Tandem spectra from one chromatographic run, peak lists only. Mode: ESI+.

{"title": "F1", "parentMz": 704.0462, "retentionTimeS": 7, "ms2": [[644.014, 100], [645.025, 15], [685.976, 6], [360.849, 5]]}

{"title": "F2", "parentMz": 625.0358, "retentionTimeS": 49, "ms2": [[622.029, 100], [623.032, 37], [540.006, 16], [477.987, 6], [393.969, 5], [558.017, 5], [475.993, 5], [455.987, 4], [541.007, 4], [415.972, 3], [413.976, 3], [331.954, 3]]}

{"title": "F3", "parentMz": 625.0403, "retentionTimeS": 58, "ms2": [[622.030, 100], [623.032, 34], [540.005, 16], [477.991, 7], [558.018, 6], [541.008, 4], [475.993, 4], [455.987, 4], [393.971, 4], [331.953, 3], [413.978, 3], [415.973, 2]]}

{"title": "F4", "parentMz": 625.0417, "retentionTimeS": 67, "ms2": [[622.028, 100], [623.031, 37], [540.005, 17], [477.989, 7], [558.015, 6], [475.992, 5], [541.006, 5], [393.970, 4], [455.987, 4], [413.976, 3], [331.953, 3], [415.972, 2], [289.942, 2]]}

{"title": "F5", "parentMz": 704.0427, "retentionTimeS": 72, "ms2": [[644.012, 100], [645.009, 14], [643.958, 11], [602.025, 7], [686.004, 6], [661.002, 5], [644.946, 5], [622.028, 5]]}

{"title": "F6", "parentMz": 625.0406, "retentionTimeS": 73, "ms2": [[622.029, 100], [623.033, 34], [540.006, 17], [477.988, 7], [558.016, 6], [393.969, 5], [541.007, 4], [475.993, 4], [455.986, 4], [413.976, 3], [331.954, 2]]}

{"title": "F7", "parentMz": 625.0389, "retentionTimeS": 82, "ms2": [[622.029, 100], [623.031, 36], [540.006, 16], [477.991, 7], [558.019, 6], [393.970, 5], [541.013, 4], [455.987, 4], [475.991, 4], [413.977, 3], [331.955, 3], [415.973, 3]]}

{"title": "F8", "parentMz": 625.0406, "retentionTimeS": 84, "ms2": [[622.028, 100], [623.032, 35], [540.006, 17], [477.989, 7], [558.015, 6], [393.970, 5], [541.009, 5], [475.992, 5], [455.986, 4], [413.976, 3], [415.970, 3], [331.952, 3], [351.960, 2]]}

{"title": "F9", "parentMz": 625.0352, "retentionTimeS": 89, "ms2": [[622.029, 100], [623.033, 38], [540.006, 18], [477.990, 6], [558.016, 6], [475.994, 5], [541.007, 5], [393.970, 4], [455.987, 4], [331.955, 3], [413.975, 3], [415.972, 3], [351.960, 2]]}

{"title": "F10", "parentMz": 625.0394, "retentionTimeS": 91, "ms2": [[622.028, 100], [623.031, 36], [540.006, 17], [477.988, 6], [558.017, 6], [475.993, 4], [541.010, 4], [393.970, 4], [455.986, 3], [415.972, 3], [413.977, 3], [331.954, 2]]}

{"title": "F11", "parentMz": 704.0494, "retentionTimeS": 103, "ms2": [[644.010, 100], [645.015, 16], [646.021, 11], [477.983, 6], [643.901, 5]]}

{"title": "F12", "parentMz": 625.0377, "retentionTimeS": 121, "ms2": [[622.029, 100], [623.032, 36], [540.005, 16], [477.989, 6], [558.016, 5], [541.010, 5], [475.992, 5], [455.987, 4], [393.971, 4], [413.976, 3], [415.974, 2], [331.955, 2]]}

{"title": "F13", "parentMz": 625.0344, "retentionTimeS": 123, "ms2": [[622.029, 100], [623.031, 34], [540.006, 16], [477.990, 7], [558.016, 5], [393.972, 5], [541.011, 5], [475.995, 4], [455.985, 4], [413.976, 3], [331.955, 3]]}

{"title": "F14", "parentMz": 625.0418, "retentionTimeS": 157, "ms2": [[622.027, 100], [623.030, 38], [540.004, 17], [477.988, 8], [558.016, 5], [393.969, 5], [541.012, 4], [455.987, 4], [475.994, 4], [413.977, 3], [415.970, 2], [331.956, 2]]}

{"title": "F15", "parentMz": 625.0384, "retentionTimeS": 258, "ms2": [[622.029, 100], [623.032, 34], [540.006, 16], [477.989, 6], [558.016, 5], [475.994, 5], [541.010, 5], [393.972, 4], [455.987, 4], [413.978, 4], [415.972, 3], [331.953, 2]]}

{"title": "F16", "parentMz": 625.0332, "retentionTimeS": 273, "ms2": [[622.030, 100], [623.034, 33], [540.008, 15], [477.991, 7], [558.019, 5], [393.971, 4], [475.994, 4], [541.011, 4], [413.977, 3], [455.990, 3], [351.961, 3], [415.972, 2], [331.953, 2]]}

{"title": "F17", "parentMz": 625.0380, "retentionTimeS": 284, "ms2": [[622.030, 100], [623.031, 34], [540.006, 15], [477.988, 6], [558.018, 6], [393.973, 5], [475.994, 4], [541.009, 4], [455.987, 3], [331.955, 3], [413.976, 3], [415.973, 3]]}

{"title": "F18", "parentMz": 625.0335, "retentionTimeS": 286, "ms2": [[622.027, 100], [623.030, 36], [540.005, 18], [477.989, 7], [558.014, 6], [541.008, 5], [455.987, 5], [393.970, 4], [475.995, 4], [413.977, 3], [331.953, 3], [415.974, 3], [478.988, 2]]}

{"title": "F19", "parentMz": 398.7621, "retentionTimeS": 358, "ms2": [[337.204, 100], [339.218, 24], [338.208, 21], [163.014, 21], [331.217, 19], [184.076, 15], [216.978, 12], [319.194, 12], [355.215, 8], [181.021, 8], [340.223, 7], [313.208, 7], [115.959, 7], [357.234, 6]]}

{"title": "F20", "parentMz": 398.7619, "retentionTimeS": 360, "ms2": [[337.205, 100], [319.195, 25], [331.214, 22], [338.206, 20], [163.013, 19], [125.000, 13], [339.216, 12], [355.218, 11], [313.201, 11], [184.073, 11], [320.196, 10], [216.976, 10], [340.222, 7], [181.029, 7]]}

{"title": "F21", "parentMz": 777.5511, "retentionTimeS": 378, "ms2": [[184.074, 100], [597.486, 50], [146.982, 45], [721.469, 30], [575.496, 27], [502.331, 26], [478.334, 16], [598.495, 13], [86.094, 7], [185.078, 6], [465.227, 6], [479.332, 6], [504.288, 6], [722.489, 6]]}

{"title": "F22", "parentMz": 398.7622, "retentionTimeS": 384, "ms2": [[337.204, 100], [163.017, 21], [339.220, 18], [319.191, 17], [184.074, 15], [331.216, 11], [338.204, 11], [357.236, 10], [125.000, 8], [313.205, 8], [86.097, 7], [216.980, 6], [355.221, 6], [87.101, 4]]}

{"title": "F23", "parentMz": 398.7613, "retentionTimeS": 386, "ms2": [[337.205, 100], [319.194, 25], [339.220, 23], [331.216, 23], [163.016, 22], [338.210, 21], [125.001, 11], [355.216, 10], [216.978, 9], [184.072, 8], [357.230, 6], [133.969, 6], [313.207, 6], [181.027, 6]]}

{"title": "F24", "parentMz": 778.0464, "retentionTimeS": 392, "ms2": [[146.981, 100], [184.072, 81], [597.488, 69], [721.474, 64], [502.329, 30], [478.324, 26], [575.503, 26], [598.488, 22], [722.487, 14], [576.511, 14], [479.331, 12], [577.517, 8], [239.237, 8], [164.997, 8]]}

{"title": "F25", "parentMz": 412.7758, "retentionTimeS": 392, "ms2": [[337.203, 100], [184.076, 33], [163.015, 24], [339.217, 20], [338.212, 18], [355.215, 13], [319.193, 12], [181.030, 9], [124.998, 8], [216.978, 8], [185.079, 7], [340.223, 7], [224.098, 7], [360.222, 7]]}

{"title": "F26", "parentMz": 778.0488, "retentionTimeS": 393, "ms2": [[184.074, 100], [146.982, 91], [597.488, 55], [721.475, 47], [575.505, 36], [502.333, 23], [478.330, 14], [722.472, 13], [598.495, 12], [504.346, 9], [576.501, 9], [503.337, 7], [479.329, 7], [86.089, 6]]}

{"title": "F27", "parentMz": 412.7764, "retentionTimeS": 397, "ms2": [[337.202, 100], [319.195, 33], [338.206, 30], [163.015, 22], [339.214, 15], [216.976, 14], [355.218, 10], [125.001, 9], [184.073, 8], [357.235, 7], [359.238, 7], [331.221, 7], [107.086, 6], [341.217, 6]]}

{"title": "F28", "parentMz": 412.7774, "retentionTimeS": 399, "ms2": [[337.204, 100], [319.193, 29], [339.216, 24], [338.203, 23], [163.020, 19], [124.998, 18], [320.192, 15], [341.195, 12], [184.069, 11], [216.981, 11], [359.241, 9], [165.008, 9], [355.204, 8], [340.222, 8]]}

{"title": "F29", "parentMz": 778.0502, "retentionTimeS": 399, "ms2": [[184.074, 100], [146.982, 62], [597.484, 57], [721.474, 34], [575.503, 28], [478.330, 19], [502.329, 16], [598.484, 16], [576.502, 9], [722.489, 8], [185.077, 8], [504.343, 7], [86.098, 6], [479.330, 5]]}

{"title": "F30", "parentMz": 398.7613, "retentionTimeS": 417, "ms2": [[337.205, 100], [339.220, 24], [184.072, 22], [331.214, 22], [319.193, 21], [163.015, 21], [338.207, 18], [216.976, 14], [355.217, 13], [181.024, 9], [124.999, 9], [313.203, 8], [320.198, 6], [357.232, 6]]}

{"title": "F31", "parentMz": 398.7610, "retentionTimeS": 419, "ms2": [[337.205, 100], [163.014, 28], [331.215, 24], [339.217, 21], [319.199, 19], [338.208, 19], [216.980, 13], [184.072, 13], [355.211, 12], [309.281, 10], [86.098, 8], [313.200, 8], [125.000, 7], [181.028, 7]]}

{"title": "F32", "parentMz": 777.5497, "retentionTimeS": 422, "ms2": [[184.074, 100], [146.981, 48], [597.485, 41], [721.478, 29], [575.502, 17], [478.330, 11], [502.332, 11], [598.492, 9], [722.477, 7], [185.078, 6], [239.240, 5], [576.499, 4], [504.344, 4], [95.085, 3]]}

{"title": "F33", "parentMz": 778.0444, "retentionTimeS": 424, "ms2": [[184.073, 100], [146.981, 60], [597.488, 42], [721.475, 31], [575.505, 26], [598.492, 14], [478.333, 14], [502.321, 10], [722.485, 8], [185.076, 7], [504.345, 7], [576.511, 6], [124.999, 4], [86.096, 4]]}

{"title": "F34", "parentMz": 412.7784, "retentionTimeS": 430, "ms2": [[337.205, 100], [184.073, 34], [163.015, 31], [319.196, 31], [339.217, 24], [338.211, 23], [124.998, 20], [216.977, 19], [359.246, 14], [355.219, 14], [341.238, 13], [181.024, 9], [320.200, 8], [164.018, 7]]}

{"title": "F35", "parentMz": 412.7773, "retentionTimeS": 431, "ms2": [[337.206, 100], [319.195, 34], [184.074, 29], [163.014, 25], [338.205, 24], [355.213, 17], [339.217, 17], [125.001, 16], [357.232, 11], [321.216, 10], [216.975, 10], [359.252, 9], [181.025, 7], [340.215, 5]]}

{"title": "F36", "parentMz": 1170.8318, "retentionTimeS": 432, "ms2": [[184.072, 100], [780.548, 26], [502.336, 19], [146.982, 13], [808.590, 11], [781.545, 11], [782.571, 11], [758.571, 9], [478.331, 8], [597.504, 8], [575.504, 8], [807.579, 8], [759.568, 7], [806.570, 7]]}

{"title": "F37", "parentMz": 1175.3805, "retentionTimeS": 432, "ms2": [[184.073, 100], [780.556, 27], [146.980, 16], [721.480, 12], [781.554, 10], [782.568, 9], [502.333, 8], [758.572, 8], [759.564, 7], [185.078, 6], [478.321, 6], [832.587, 6], [723.507, 6], [790.137, 6]]}

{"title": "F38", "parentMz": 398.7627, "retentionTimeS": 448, "ms2": [[337.203, 100], [339.220, 42], [184.074, 21], [163.019, 21], [338.208, 20], [331.220, 18], [319.195, 17], [311.290, 13], [124.998, 12], [357.231, 11], [216.982, 9], [321.213, 8], [341.197, 6], [313.210, 6]]}

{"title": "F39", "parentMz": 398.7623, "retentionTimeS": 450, "ms2": [[337.204, 100], [339.218, 25], [184.074, 24], [163.016, 20], [319.194, 19], [331.216, 17], [125.001, 13], [338.206, 13], [313.203, 13], [216.976, 11], [355.210, 11], [181.029, 9], [115.961, 6], [356.217, 6]]}

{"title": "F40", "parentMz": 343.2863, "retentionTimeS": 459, "ms2": [[184.073, 100], [264.266, 46], [125.001, 21], [265.271, 19], [185.078, 5], [121.082, 5], [238.200, 5], [256.257, 4]]}

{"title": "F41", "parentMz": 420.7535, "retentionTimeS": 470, "ms2": [[184.073, 100], [163.016, 50], [125.000, 36], [174.989, 30], [181.025, 26], [185.009, 16], [189.003, 16], [258.009, 14], [183.029, 13], [201.004, 12], [140.986, 11], [164.020, 11], [143.000, 11], [334.170, 10]]}

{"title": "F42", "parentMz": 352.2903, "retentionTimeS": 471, "ms2": [[184.073, 100], [264.269, 57], [125.000, 14], [265.270, 9], [185.075, 4], [86.098, 4], [256.259, 2]]}

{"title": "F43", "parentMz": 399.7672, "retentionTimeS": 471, "ms2": [[184.074, 100], [337.205, 22], [163.015, 12], [339.224, 9], [338.208, 7], [185.075, 7], [357.227, 7], [216.976, 6], [256.005, 5], [264.269, 5], [319.188, 4], [355.221, 4], [313.196, 4], [250.242, 3]]}

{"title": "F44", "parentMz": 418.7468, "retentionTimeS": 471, "ms2": [[184.073, 100], [163.014, 54], [125.001, 36], [174.987, 26], [189.005, 21], [225.040, 18], [359.166, 18], [335.164, 18], [86.097, 17], [157.016, 17], [181.025, 17], [179.002, 15], [334.169, 15], [158.998, 14]]}

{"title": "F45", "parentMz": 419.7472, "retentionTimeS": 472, "ms2": [[184.074, 100], [124.999, 32], [163.015, 27], [86.098, 21], [155.001, 19], [189.005, 18], [166.995, 17], [193.016, 16], [140.982, 15], [177.020, 14], [359.157, 12], [335.166, 12], [185.012, 11], [176.987, 11]]}

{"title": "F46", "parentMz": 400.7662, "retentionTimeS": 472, "ms2": [[184.073, 100], [337.206, 25], [124.999, 14], [339.214, 12], [256.000, 10], [338.210, 8], [357.229, 8], [163.015, 8], [181.022, 7], [185.076, 7], [313.200, 6], [331.219, 5], [216.984, 5], [236.059, 4]]}

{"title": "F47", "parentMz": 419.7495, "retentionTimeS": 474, "ms2": [[184.074, 100], [163.011, 40], [189.003, 35], [125.000, 34], [181.026, 22], [174.990, 19], [185.009, 19], [223.029, 16], [140.981, 14], [170.998, 14], [199.025, 14], [167.001, 13], [102.089, 12], [161.014, 12]]}

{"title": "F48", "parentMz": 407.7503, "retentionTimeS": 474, "ms2": [[184.073, 100], [343.193, 36], [163.018, 32], [124.999, 24], [86.096, 20], [262.254, 19], [189.004, 16], [185.007, 11], [185.082, 10], [181.026, 9], [201.005, 8], [184.991, 8], [203.018, 7], [205.016, 7]]}

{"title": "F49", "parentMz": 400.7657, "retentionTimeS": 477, "ms2": [[184.072, 100], [337.202, 30], [256.003, 11], [125.002, 10], [257.998, 10], [264.269, 10], [357.234, 8], [185.077, 8], [319.191, 8], [163.015, 7], [339.223, 6], [274.000, 6], [331.215, 6], [140.984, 5]]}

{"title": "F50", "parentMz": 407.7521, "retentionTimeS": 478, "ms2": [[184.072, 100], [343.194, 45], [124.998, 24], [163.014, 22], [361.205, 16], [262.253, 15], [185.075, 12], [171.001, 10], [189.004, 10], [181.021, 9], [185.011, 8], [335.173, 7], [140.978, 6], [174.985, 6]]}

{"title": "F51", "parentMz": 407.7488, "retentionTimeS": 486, "ms2": [[184.072, 100], [124.999, 35], [343.192, 34], [262.259, 14], [163.013, 13], [174.990, 12], [189.003, 12], [361.200, 12], [185.013, 11], [335.167, 10], [169.019, 10], [177.002, 9], [186.989, 9], [181.029, 7]]}

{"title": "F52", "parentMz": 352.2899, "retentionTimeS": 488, "ms2": [[184.073, 100], [264.268, 28], [262.252, 19], [124.999, 15], [236.237, 8], [265.271, 7], [263.258, 5], [86.099, 5], [185.077, 4]]}

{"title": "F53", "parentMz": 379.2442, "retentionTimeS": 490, "ms2": [[184.073, 100], [262.257, 13], [125.001, 11], [264.272, 9], [246.218, 8], [273.013, 7], [235.983, 7], [218.190, 6], [274.002, 6], [236.236, 6], [229.001, 6], [102.095, 6], [258.018, 5], [192.178, 5]]}

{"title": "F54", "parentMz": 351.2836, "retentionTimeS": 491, "ms2": [[184.073, 100], [264.269, 23], [262.253, 20], [125.000, 19], [86.097, 6], [263.255, 6], [236.236, 5], [185.077, 5], [104.105, 4], [265.277, 3], [96.083, 3], [237.240, 2]]}

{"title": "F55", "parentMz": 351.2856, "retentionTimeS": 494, "ms2": [[184.073, 100], [262.253, 27], [264.268, 22], [124.999, 15], [263.257, 7], [236.237, 7], [185.076, 6], [265.268, 4], [86.094, 3], [186.078, 3], [256.264, 2], [166.062, 2], [95.084, 2]]}

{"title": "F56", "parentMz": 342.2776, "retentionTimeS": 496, "ms2": [[184.073, 100], [262.251, 20], [264.268, 13], [86.095, 10], [236.237, 10], [124.996, 6], [98.987, 4], [82.068, 4], [237.242, 4], [265.270, 3], [84.074, 2], [220.199, 2], [196.209, 2], [123.117, 2]]}

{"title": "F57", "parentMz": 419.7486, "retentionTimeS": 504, "ms2": [[184.072, 100], [163.015, 47], [124.999, 23], [189.003, 22], [157.015, 18], [185.013, 15], [154.999, 15], [174.992, 14], [153.994, 12], [179.013, 12], [358.166, 12], [359.176, 12], [191.003, 12], [140.984, 12]]}

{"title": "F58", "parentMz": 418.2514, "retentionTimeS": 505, "ms2": [[184.073, 100], [163.017, 55], [189.007, 47], [124.999, 31], [358.175, 25], [140.985, 23], [181.025, 21], [211.027, 18], [157.019, 18], [131.000, 18], [182.995, 18], [155.000, 17], [165.000, 17], [167.005, 16]]}

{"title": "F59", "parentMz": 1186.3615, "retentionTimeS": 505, "ms2": [[184.073, 100], [804.545, 14], [782.570, 11], [146.982, 7], [805.562, 6], [621.488, 6], [745.476, 6], [806.567, 5], [185.076, 5], [746.489, 5], [784.579, 5], [783.558, 5], [807.575, 4], [747.503, 4]]}

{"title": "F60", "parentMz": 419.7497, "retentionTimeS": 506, "ms2": [[184.074, 100], [163.017, 45], [124.999, 33], [140.983, 19], [155.001, 19], [189.004, 18], [181.026, 17], [191.005, 16], [86.099, 14], [157.015, 14], [201.008, 14], [229.038, 13], [169.014, 13], [223.028, 13]]}

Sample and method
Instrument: maXis
Run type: blank
Study: S aureus infection biomarkers
Keywords: GNPS, Metabolomics, plasma, human
